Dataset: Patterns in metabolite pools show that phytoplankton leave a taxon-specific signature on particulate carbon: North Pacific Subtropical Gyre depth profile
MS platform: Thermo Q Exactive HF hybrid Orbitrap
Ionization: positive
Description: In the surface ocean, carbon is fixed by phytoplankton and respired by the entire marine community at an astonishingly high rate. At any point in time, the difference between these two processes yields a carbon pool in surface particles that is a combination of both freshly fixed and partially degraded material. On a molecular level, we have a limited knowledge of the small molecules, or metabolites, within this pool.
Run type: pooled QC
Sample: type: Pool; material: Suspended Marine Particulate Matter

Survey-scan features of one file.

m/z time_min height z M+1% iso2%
285.145 0.93 7.9e5 1 14 -
233.100 0.95 2.8e6 1 7 -
215.090 0.95 1.1e6 - - -
141.007 0.95 6.6e5 1 13 41
123.041 0.96 4.9e6 1 13 17
416.178 0.96 6.9e5 1 15 -
180.102 0.97 4.8e6 1 10 -
164.067 0.98 6.3e5 1 6 16
182.081 0.98 3.2e6 1 9 -
136.076 0.98 1.2e6 1 7 -
165.055 0.98 8.1e5 1 8 -
180.073 1.00 4.6e5 - - -
218.139 1.00 3.7e5 - - -
357.166 1.01 6.8e5 1 17 -
121.040 1.02 9.7e5 1 5 -
260.113 1.02 5.2e5 1 11 -
139.050 1.02 5.0e5 - - -
171.149 1.04 7.2e5 1 9 -
127.039 1.04 4.3e5 - - -
273.089 1.04 5.1e5 1 10 -
291.070 1.04 3.9e5 - - -
268.104 1.05 6.9e6 1 11 -
136.062 1.05 1.2e6 1 4 -
231.084 1.06 1.2e6 1 8 67
217.105 1.07 8.0e7 1 9 1
195.123 1.07 1.3e7 1 9 1
240.181 1.07 4.1e6 1 10 -
168.052 1.07 4.8e5 - - -
133.086 1.07 4.1e5 - - -
137.046 1.08 1.8e6 1 5 -
116.071 1.09 1.1e6 1 4 -
157.084 1.09 4.7e5 - - -
153.074 1.10 5.4e5 1 7 -
152.057 1.10 5.1e5 - - -
284.099 1.10 4.7e5 1 13 -
164.057 1.11 1.2e6 1 6 -
174.137 1.12 3.9e5 1 10 -
120.081 1.13 4.4e6 1 8 -
166.086 1.13 4.0e6 1 10 -
103.055 1.14 4.2e5 1 7 -
285.145 1.17 2.4e6 1 14 -
252.109 1.18 4.6e5 1 10 -
182.067 1.20 5.0e5 1 7 -
391.285 1.23 7.6e5 - - -
194.118 1.25 5.2e5 - - -
99.081 1.28 3.7e5 1 7 -
245.100 1.28 6.6e5 1 9 -
261.131 1.31 1.4e6 1 10 -
239.149 1.31 4.9e5 1 10 -
100.076 1.31 4.5e5 1 5 -
152.057 1.32 5.8e5 - - -
116.017 1.35 6.4e5 - - -
125.071 1.38 4.3e5 - - -
239.176 1.42 5.5e5 1 12 -
136.062 1.59 9.2e5 - - -
127.039 1.59 5.2e5 - - -
289.126 1.61 6.9e6 1 12 1
312.202 1.61 2.1e6 1 12 -
114.092 1.62 2.4e6 1 6 -
267.144 1.62 1.6e6 1 12 -
284.171 1.62 7.6e5 1 12 -
249.133 1.62 6.8e5 1 10 -
102.092 1.70 4.6e5 1 5 4
136.062 1.73 4.1e5 - - -
136.062 1.78 4.6e5 - - -
188.071 1.94 1.6e6 1 11 -
205.097 1.94 1.1e6 1 10 -
142.098 1.95 4.5e5 - - -
149.024 1.96 8.4e5 1 8 -
149.109 2.36 8.8e5 1 4 -
148.106 2.36 8.2e6 1 1 -
165.133 2.36 8.7e5 1 4 -
147.100 2.37 6.0e5 - - -
101.071 2.67 1.3e6 - - -
129.066 2.67 4.9e5 - - -
228.069 2.84 4.6e5 1 11 -
271.115 2.97 5.9e5 1 11 -
114.067 3.08 3.7e5 - - -
131.082 3.12 2.1e6 - - -
98.072 3.12 7.5e5 - - -
147.077 3.12 5.5e5 1 7 -
103.087 3.12 5.3e5 - - -
119.082 3.17 4.4e5 - - -
140.082 3.34 5.9e5 1 7 -
97.077 3.35 4.3e5 - - -
99.056 3.38 5.6e5 - - -
154.990 3.39 1.6e7 1 4 8
110.020 3.39 1.2e7 - - -
182.985 3.39 1.1e7 1 1 14
113.964 3.39 1.1e7 - - -
151.035 3.39 8.3e6 1 12 14
123.041 3.39 7.0e6 1 3 16
141.959 3.39 6.7e6 - - -
98.513 3.39 3.9e6 - - -
111.021 3.39 3.5e6 - - -
128.020 3.39 1.7e6 - - -
139.988 3.39 1.6e6 - - -
112.018 3.39 1.4e6 1 11 -
99.513 3.39 1.2e6 - - -
152.995 3.39 9.7e5 - - -
124.041 3.39 9.4e5 - - -
115.964 3.39 8.7e5 - - -
109.023 3.39 7.1e5 - - -
180.990 3.39 6.2e5 - - -
180.073 3.39 4.9e5 - - -
100.511 3.39 4.4e5 - - -
158.986 3.39 4.4e5 - - -
158.962 3.39 3.9e5 - - -
126.972 3.40 4.2e5 - - -
127.039 3.41 7.0e5 - - -
159.969 3.41 8.8e5 - - -
131.974 3.43 1.6e6 1 2 -
172.957 3.43 1.4e6 1 3 29
111.969 3.43 5.9e5 - - -
196.048 3.43 4.5e5 - - -
127.039 3.46 1.3e6 - - -
136.062 3.46 6.9e5 - - -
126.103 3.49 1.3e6 1 6 -
124.087 3.49 7.8e5 - - -
128.118 3.49 4.3e5 - - -
111.092 3.49 1.2e6 - - -
151.035 3.87 5.4e5 1 4 -
383.153 4.23 1.2e6 1 9 3
460.276 4.25 5.0e5 1 18 3
171.993 4.58 4.0e5 - - -
343.137 4.59 2.3e6 1 14 1
321.155 4.59 4.1e5 1 15 -
338.181 4.60 2.2e6 1 15 1
366.213 4.60 7.3e5 1 19 2
181.102 4.95 1.4e6 1 10 1
135.097 4.95 5.3e5 1 14 -
134.090 4.95 4.7e5 - - -
127.039 5.01 5.4e5 - - -
532.297 5.02 4.2e5 1 21 4
127.039 5.93 4.8e5 - - -
191.070 5.97 7.8e5 1 11 -
127.039 6.05 1.5e6 - - -
111.044 6.05 7.5e5 - - -
136.062 6.05 6.1e5 1 4 -
136.062 6.37 1.3e6 - - -
127.039 6.37 5.1e5 - - -
141.047 6.37 4.5e5 1 9 -
151.035 6.41 9.9e5 - - -
123.041 6.41 9.5e5 - - -
97.992 6.41 8.5e5 - - -
164.067 6.41 4.6e5 1 11 13
94.046 6.41 3.7e5 - - -
127.039 6.42 1.5e6 - - -
200.147 6.50 6.6e5 - - -
586.308 6.53 5.8e5 1 27 6
167.013 7.33 2.1e6 1 5 1
136.062 7.33 6.0e5 1 5 2
127.039 7.73 3.9e5 - - -
188.062 7.74 9.5e5 2 18 -
226.180 7.94 1.0e6 1 13 -
244.191 7.94 6.1e5 1 13 -
102.034 8.14 3.4e6 - - -
127.039 8.14 9.5e5 - - -
136.062 8.14 9.1e5 1 5 -
111.044 8.14 4.7e5 - - -
182.136 8.18 1.2e6 1 9 3
136.062 8.18 7.0e5 1 5 -
111.040 8.29 5.1e5 - - -
139.018 8.43 1.9e6 - - -
136.062 8.48 6.7e5 1 4 1
195.102 8.77 6.5e5 1 11 -
314.185 8.95 5.0e5 1 22 4
291.123 9.02 3.8e5 1 17 -
274.274 9.03 9.7e5 1 16 1
136.062 9.06 4.5e5 - - -
376.260 9.12 5.7e5 1 21 3
393.286 9.12 4.3e5 1 20 3
122.547 9.20 1.7e6 - - -
295.191 9.22 3.9e5 1 18 -
194.118 9.72 3.9e5 - - -
136.062 10.08 6.0e5 1 4 -
269.211 10.10 1.3e6 1 18 2
155.107 10.10 5.4e5 1 10 -
196.017 10.10 4.6e5 - - -
223.206 10.10 4.1e5 1 13 -
325.238 10.20 5.0e5 1 18 -
208.040 10.21 3.7e5 1 7 -
110.020 10.32 3.1e6 - - -
242.284 10.46 1.5e6 1 16 1
219.175 10.46 3.8e5 1 16 -
235.169 10.49 5.6e5 1 16 -
349.162 10.66 6.2e5 1 20 2
163.075 10.66 4.4e5 1 10 -
136.062 10.75 3.9e5 1 4 2
313.144 10.95 1.1e6 1 20 2
149.023 10.95 1.0e6 1 8 -
242.284 11.13 9.8e6 1 18 1
270.279 11.70 3.2e6 1 18 1
409.314 11.90 5.3e5 1 24 3
118.065 12.16 3.0e6 1 9 -
338.342 13.10 9.8e5 1 23 3
435.411 14.19 4.2e5 1 24 8
537.536 14.44 7.9e5 1 39 7
565.567 14.80 7.1e5 1 40 7
663.454 14.92 4.1e5 1 43 10
110.020 17.68 5.9e5 - - -
